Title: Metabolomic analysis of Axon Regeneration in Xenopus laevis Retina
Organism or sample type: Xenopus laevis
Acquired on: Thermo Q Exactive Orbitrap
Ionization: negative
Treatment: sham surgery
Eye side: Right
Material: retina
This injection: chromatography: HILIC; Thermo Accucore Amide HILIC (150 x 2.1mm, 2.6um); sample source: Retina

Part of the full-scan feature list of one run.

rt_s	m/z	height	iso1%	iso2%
222	476.2784	6.0e4	-	-
222	281.9686	4.7e4	-	-
222	191.9308	4.4e4	-	-
223	245.9473	2.2e5	-	-
223	267.0737	1.2e5	-	-
223	267.9530	8.1e4	-	-
223	174.0877	7.8e4	-	-
224	87.7190	7.3e4	-	-
225	167.8359	1.5e5	-	-
225	169.8329	1.0e5	-	-
225	137.0905	5.1e4	-	-
226	552.3069	5.8e4	-	-
227	116.9274	1.1e5	-	-
227	182.0219	9.2e4	-	-
227	134.8937	8.5e4	-	-
227	115.0138	6.5e4	-	-
227	232.9318	6.3e4	-	-
227	133.0132	5.6e4	-	-
228	178.9767	1.2e5	-	-
229	87.7268	1.1e5	-	-
230	197.8021	1.6e5	-	-
230	259.9630	6.9e4	-	-
231	564.3310	2.6e5	-	-
231	68.0376	2.2e5	-	-
231	223.8492	1.5e5	-	-
231	179.8413	9.8e4	-	-
231	91.0279	9.8e4	-	-
231	381.1604	9.4e4	-	-
231	789.5095	8.2e4	-	-
231	68.1490	6.3e4	-	-
231	187.9282	5.8e4	-	-
232	156.0558	2.2e5	-	-
232	614.3484	1.6e5	-	-
232	789.5302	1.2e5	-	-
232	87.7244	1.1e5	-	-
232	309.1017	9.9e4	-	-
232	161.8489	9.5e4	-	-
232	562.3154	4.9e4	-	-
233	558.3150	1.1e5	-	-
234	87.7253	1.1e5	-	-
